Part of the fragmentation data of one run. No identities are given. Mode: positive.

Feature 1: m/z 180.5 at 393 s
TOP [over 50%]:
180.7
HIGH [15 to 50%]:
162.6 / 149.7 / 148.5 / 147.8 / 136.5 / 134.6 / 122.5 / 104.8
MID [4 to 15%]:
166.7 / 152.9 / 120.2 / 92.6 / 88.8

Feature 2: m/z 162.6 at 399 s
TOP [over 50%]:
162.8
HIGH [15 to 50%]:
148.4 / 130.7 / 118.8
MID [4 to 15%]:
134.5 / 132.2 / 129.3 / 124.7 / 116.4 / 106.6 / 104.8 / 102.8 / 88.6
LOW [up to 4%]:
144.7

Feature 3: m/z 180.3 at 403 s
TOP [over 50%]:
165.5 / 162.6 / 147.7 / 122.7
HIGH [15 to 50%]:
180.6 / 168.5 / 166.5 / 149.6 / 148.8 / 134.5 / 104.5
MID [4 to 15%]:
152.9

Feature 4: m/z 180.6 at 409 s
TOP [over 50%]:
162.6 / 148.6
HIGH [15 to 50%]:
180.8 / 165.4 / 152.7 / 122.9 / 104.7
MID [4 to 15%]:
149.5 / 138.5 / 134.5

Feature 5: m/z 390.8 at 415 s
TOP [over 50%]:
278.6 / 148.9
HIGH [15 to 50%]:
260.5 / 166.6
LOW [up to 4%]:
351.5 / 259.6 / 112.7

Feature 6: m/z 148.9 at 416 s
TOP [over 50%]:
116.6
HIGH [15 to 50%]:
148.8 / 134.5 / 115.9 / 106.7
MID [4 to 15%]:
130.5 / 120.6 / 104.3 / 72.9
LOW [up to 4%]:
133.5 / 131.9 / 114.4

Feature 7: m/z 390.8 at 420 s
TOP [over 50%]:
278.6 / 148.9
HIGH [15 to 50%]:
260.2 / 166.6
LOW [up to 4%]:
258.6 / 112.5

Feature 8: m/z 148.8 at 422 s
TOP [over 50%]:
116.6
HIGH [15 to 50%]:
148.8 / 134.5
MID [4 to 15%]:
130.8 / 129.9 / 115.9 / 87.6 / 72.7 / 58.3
LOW [up to 4%]:
129.1 / 120.8 / 105.3 / 92.9

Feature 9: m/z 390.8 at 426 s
TOP [over 50%]:
278.6 / 166.7 / 148.9
MID [4 to 15%]:
260.6 / 259.9 / 112.5

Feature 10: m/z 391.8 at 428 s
TOP [over 50%]:
278.7 / 148.9
HIGH [15 to 50%]:
260.3 / 166.6
LOW [up to 4%]:
277.4 / 259.0 / 149.9 / 112.2

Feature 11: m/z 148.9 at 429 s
TOP [over 50%]:
116.5
HIGH [15 to 50%]:
148.7 / 134.4 / 130.0 / 115.6
MID [4 to 15%]:
130.7 / 72.7
LOW [up to 4%]:
120.6 / 106.7 / 101.5 / 84.6

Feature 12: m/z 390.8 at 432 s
TOP [over 50%]:
278.6 / 166.6 / 148.9
HIGH [15 to 50%]:
260.3
LOW [up to 4%]:
331.6 / 112.6

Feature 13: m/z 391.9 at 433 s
TOP [over 50%]:
278.6 / 148.9
HIGH [15 to 50%]:
260.3 / 166.7
LOW [up to 4%]:
360.2 / 279.7 / 258.8 / 112.5

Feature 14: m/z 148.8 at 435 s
TOP [over 50%]:
148.8 / 134.5 / 116.5
HIGH [15 to 50%]:
130.8
MID [4 to 15%]:
138.2 / 133.9 / 129.5
LOW [up to 4%]:
115.6

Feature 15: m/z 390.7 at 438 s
TOP [over 50%]:
278.6 / 148.9
HIGH [15 to 50%]:
260.2 / 166.6
MID [4 to 15%]:
165.9
LOW [up to 4%]:
112.3

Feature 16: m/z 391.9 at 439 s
TOP [over 50%]:
278.6 / 148.9
HIGH [15 to 50%]:
260.4 / 166.6
MID [4 to 15%]:
259.5
LOW [up to 4%]:
149.9 / 112.7

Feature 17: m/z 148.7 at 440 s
TOP [over 50%]:
148.9 / 134.4 / 116.5
HIGH [15 to 50%]:
138.6 / 130.7 / 72.6
MID [4 to 15%]:
129.7 / 120.9

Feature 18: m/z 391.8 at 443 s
TOP [over 50%]:
278.6 / 148.9
HIGH [15 to 50%]:
260.4 / 166.6
MID [4 to 15%]:
259.5
LOW [up to 4%]:
112.5

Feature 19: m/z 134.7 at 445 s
TOP [over 50%]:
116.5 / 106.7 / 88.6
HIGH [15 to 50%]:
132.5 / 120.6 / 115.5 / 102.6 / 80.6 / 72.5 / 58.6 / 44.6 / 43.7 / 42.8
MID [4 to 15%]:
101.4

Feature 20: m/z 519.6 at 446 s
TOP [over 50%]:
490.8 / 298.0
HIGH [15 to 50%]:
502.7 / 501.3 / 471.8 / 312.6
MID [4 to 15%]:
495.4 / 370.3 / 357.9 / 196.7

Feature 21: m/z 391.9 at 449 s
TOP [over 50%]:
278.6 / 148.9
HIGH [15 to 50%]:
260.5 / 166.7
MID [4 to 15%]:
279.7 / 259.6 / 259.0 / 149.6 / 112.6

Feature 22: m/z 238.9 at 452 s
TOP [over 50%]:
162.8
HIGH [15 to 50%]:
220.7 / 192.8
MID [4 to 15%]:
226.0 / 224.5 / 214.7 / 210.5 / 206.6 / 194.9 / 183.7 / 154.6 / 137.8 / 104.6 / 88.7

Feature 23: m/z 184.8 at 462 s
TOP [over 50%]:
155.7
HIGH [15 to 50%]:
166.5 / 152.7
MID [4 to 15%]:
184.9 / 170.4 / 156.5 / 154.6 / 144.6 / 138.7 / 124.8 / 106.5 / 92.8
LOW [up to 4%]:
96.5 / 85.9

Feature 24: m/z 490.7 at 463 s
TOP [over 50%]:
378.7 / 266.8
HIGH [15 to 50%]:
476.7 / 322.8
MID [4 to 15%]:
406.7 / 395.1 / 297.9
LOW [up to 4%]:
462.1 / 310.7

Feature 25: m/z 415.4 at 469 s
TOP [over 50%]:
413.8
HIGH [15 to 50%]:
400.6 / 355.6
MID [4 to 15%]:
398.7 / 376.6 / 366.8 / 356.7 / 352.3 / 350.2 / 184.8 / 181.6 / 176.5
LOW [up to 4%]:
370.8

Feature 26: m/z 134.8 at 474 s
TOP [over 50%]:
116.7 / 88.7
HIGH [15 to 50%]:
124.5 / 115.8 / 106.8 / 102.6 / 72.7 / 44.7 / 42.5
MID [4 to 15%]:
134.7 / 120.8
LOW [up to 4%]:
119.5 / 118.5

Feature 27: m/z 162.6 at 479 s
TOP [over 50%]:
162.9
HIGH [15 to 50%]:
144.7 / 130.6 / 118.8 / 106.6 / 104.7
MID [4 to 15%]:
148.3 / 147.6 / 145.9 / 131.7 / 129.7 / 102.5 / 100.7 / 88.9

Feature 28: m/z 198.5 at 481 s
TOP [over 50%]:
198.6 / 180.7 / 180.0 / 166.6 / 165.6 / 162.7 / 85.8
HIGH [15 to 50%]:
191.1 / 183.9 / 172.3 / 168.6 / 154.4 / 106.3 / 83.0

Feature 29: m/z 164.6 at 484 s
TOP [over 50%]:
164.9 / 150.6 / 149.5 / 133.5 / 132.7 / 131.5 / 120.5
HIGH [15 to 50%]:
114.6
MID [4 to 15%]:
146.6 / 134.6 / 118.7 / 117.1 / 107.6 / 89.6

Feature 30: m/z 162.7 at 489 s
TOP [over 50%]:
162.7 / 130.6
HIGH [15 to 50%]:
148.5 / 145.0 / 134.9 / 118.4 / 106.5 / 88.7 / 80.9
MID [4 to 15%]:
147.5 / 143.6 / 104.6 / 100.8 / 89.5

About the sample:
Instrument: LCQ Advantage
Preparation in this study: Culture extracts fractionated into seven fractions (A-G), each run in triplicate; LC-MS/MS on an LCQ Advantage ion trap.
Run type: medium control
Treatment: untreated
Study: Biofilm inhibitor taurolithocholic acid alters colony morphology, specialized metabolism, and virulence of Pseudomonas aeruginosa
